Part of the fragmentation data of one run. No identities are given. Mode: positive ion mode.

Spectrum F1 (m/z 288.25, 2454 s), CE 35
strong (>30%): 270.83

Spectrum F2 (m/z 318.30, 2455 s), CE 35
strong (>30%): 300.96

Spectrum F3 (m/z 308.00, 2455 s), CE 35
strong (>30%): 272.80

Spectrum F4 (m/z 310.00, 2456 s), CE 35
strong (>30%): 291.80
medium (5-30%): 292.82
weak (<5%): 237.74 252.08 278.02

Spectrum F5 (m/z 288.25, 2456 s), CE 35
strong (>30%): 287.80

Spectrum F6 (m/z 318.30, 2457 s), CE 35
strong (>30%): 300.93

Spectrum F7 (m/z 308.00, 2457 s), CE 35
strong (>30%): 247.99 265.88 272.89 280.81 281.75 286.78
medium (5-30%): 203.80 271.09 301.86

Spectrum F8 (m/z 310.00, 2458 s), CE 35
strong (>30%): 173.99 267.72 282.71 292.71
medium (5-30%): 268.78

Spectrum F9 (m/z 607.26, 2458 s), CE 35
strong (>30%): 606.89

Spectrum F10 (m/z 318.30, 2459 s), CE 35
strong (>30%): 300.79

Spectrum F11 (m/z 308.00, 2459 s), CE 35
strong (>30%): 249.81 290.68
medium (5-30%): 180.78 184.87 230.06 265.77

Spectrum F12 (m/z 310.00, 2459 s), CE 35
strong (>30%): 291.85
medium (5-30%): 212.93 274.74 281.80 290.36 301.06

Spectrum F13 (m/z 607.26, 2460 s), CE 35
strong (>30%): 606.84

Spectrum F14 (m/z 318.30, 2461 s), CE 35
strong (>30%): 300.81

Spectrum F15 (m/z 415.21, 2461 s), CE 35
strong (>30%): 294.76
medium (5-30%): 276.74 396.86

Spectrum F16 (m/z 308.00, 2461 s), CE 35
strong (>30%): 290.79
medium (5-30%): 248.76 249.88 259.75 265.73 279.76 280.72 298.06
weak (<5%): 273.11

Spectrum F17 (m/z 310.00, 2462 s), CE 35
strong (>30%): 291.76
medium (5-30%): 262.79 267.74 268.70 273.76 282.10 282.80 292.77 298.24
weak (<5%): 168.88 171.82

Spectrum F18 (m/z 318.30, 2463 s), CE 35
strong (>30%): 317.84

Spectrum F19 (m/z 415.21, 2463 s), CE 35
strong (>30%): 294.69
medium (5-30%): 396.78

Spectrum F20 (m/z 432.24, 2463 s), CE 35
strong (>30%): 414.62

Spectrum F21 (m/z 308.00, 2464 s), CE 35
strong (>30%): 289.82
medium (5-30%): 200.04 233.76 248.93 252.78
weak (<5%): 289.12

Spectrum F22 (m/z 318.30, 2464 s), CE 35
strong (>30%): 300.71

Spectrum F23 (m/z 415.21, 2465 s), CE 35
strong (>30%): 294.67
medium (5-30%): 396.81

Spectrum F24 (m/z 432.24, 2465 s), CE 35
strong (>30%): 414.57

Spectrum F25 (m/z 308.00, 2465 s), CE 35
strong (>30%): 266.97 289.76 290.76
medium (5-30%): 271.95 280.84 299.15

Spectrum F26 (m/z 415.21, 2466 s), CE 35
strong (>30%): 294.64
medium (5-30%): 118.55 396.73

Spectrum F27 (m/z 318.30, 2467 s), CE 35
strong (>30%): 300.76

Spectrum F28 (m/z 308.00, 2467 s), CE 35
strong (>30%): 283.01 289.81
medium (5-30%): 295.95

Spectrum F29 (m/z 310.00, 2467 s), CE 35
strong (>30%): 291.77 300.27
medium (5-30%): 204.13 246.74 269.00

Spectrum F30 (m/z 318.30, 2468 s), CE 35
strong (>30%): 300.78

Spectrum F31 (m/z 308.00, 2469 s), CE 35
strong (>30%): 204.79 290.79

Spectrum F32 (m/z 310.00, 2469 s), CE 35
strong (>30%): 291.71
medium (5-30%): 169.81 248.87 250.74 252.78 281.70 286.19

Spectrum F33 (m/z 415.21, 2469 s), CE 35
strong (>30%): 118.52 294.69
medium (5-30%): 396.76

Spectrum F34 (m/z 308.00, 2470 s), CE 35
strong (>30%): 289.79
medium (5-30%): 123.86 290.71 299.28
weak (<5%): 161.07

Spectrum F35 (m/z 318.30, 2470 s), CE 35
strong (>30%): 300.91

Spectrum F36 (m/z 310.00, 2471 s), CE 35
strong (>30%): 263.81 267.74 291.85 292.69
medium (5-30%): 114.99 171.02 281.80 282.79

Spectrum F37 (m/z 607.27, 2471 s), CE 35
strong (>30%): 606.86

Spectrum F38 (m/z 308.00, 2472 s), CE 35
strong (>30%): 290.83
medium (5-30%): 261.10

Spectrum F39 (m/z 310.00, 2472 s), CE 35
strong (>30%): 273.93 291.92
medium (5-30%): 265.23 282.77

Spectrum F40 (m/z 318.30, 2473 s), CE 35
strong (>30%): 300.62

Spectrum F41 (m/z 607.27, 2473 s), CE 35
strong (>30%): 606.85

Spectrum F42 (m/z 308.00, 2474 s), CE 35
strong (>30%): 235.04 247.90 271.76 290.78
medium (5-30%): 231.75 235.80 263.82 295.91

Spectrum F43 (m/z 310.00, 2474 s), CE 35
strong (>30%): 251.80 267.80 291.28 292.00 292.87
medium (5-30%): 263.74 274.15 283.82 300.69 306.71

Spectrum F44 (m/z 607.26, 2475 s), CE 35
strong (>30%): 606.90

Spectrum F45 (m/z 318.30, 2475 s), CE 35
strong (>30%): 300.86

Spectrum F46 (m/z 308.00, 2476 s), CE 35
strong (>30%): 290.14
medium (5-30%): 233.97 271.95
weak (<5%): 249.30 266.79 272.96 288.24 290.97

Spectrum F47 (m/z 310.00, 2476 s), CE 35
strong (>30%): 268.72 291.82 292.88
medium (5-30%): 263.71 281.84 300.25

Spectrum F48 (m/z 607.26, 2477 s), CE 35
strong (>30%): 606.88

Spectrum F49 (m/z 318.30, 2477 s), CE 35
strong (>30%): 300.65

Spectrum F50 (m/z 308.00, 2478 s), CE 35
strong (>30%): 235.04 289.78 290.69
medium (5-30%): 243.79 272.04 280.32 301.09

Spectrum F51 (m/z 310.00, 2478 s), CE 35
strong (>30%): 291.31
medium (5-30%): 268.30 288.78 293.14

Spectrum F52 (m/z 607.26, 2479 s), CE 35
strong (>30%): 606.82

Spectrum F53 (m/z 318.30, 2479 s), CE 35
strong (>30%): 300.60

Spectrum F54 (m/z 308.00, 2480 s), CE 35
strong (>30%): 307.61
weak (<5%): 207.81 262.08 265.76 269.22 290.69

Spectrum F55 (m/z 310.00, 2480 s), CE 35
strong (>30%): 291.73
medium (5-30%): 151.87 195.82 265.78 267.77 281.82 293.25

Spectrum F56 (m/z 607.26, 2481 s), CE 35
strong (>30%): 606.92

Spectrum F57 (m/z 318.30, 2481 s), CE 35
strong (>30%): 300.76

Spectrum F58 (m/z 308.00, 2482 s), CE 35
strong (>30%): 279.83 289.71 290.73
medium (5-30%): 230.95 248.81 265.72 266.34 282.81 299.03

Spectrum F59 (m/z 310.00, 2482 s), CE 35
strong (>30%): 291.84
medium (5-30%): 251.77 268.81
weak (<5%): 171.92 263.79 281.75 282.74

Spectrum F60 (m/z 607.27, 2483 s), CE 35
strong (>30%): 606.97

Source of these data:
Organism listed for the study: Solanum lycopersicum
MS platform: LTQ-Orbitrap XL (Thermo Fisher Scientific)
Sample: ecotype: Micro-Tom; cultivar: Micro-Tom; dev stage: stage 3 fruit; tissue: fruit; organism: Solanum lycopersicum
Dataset: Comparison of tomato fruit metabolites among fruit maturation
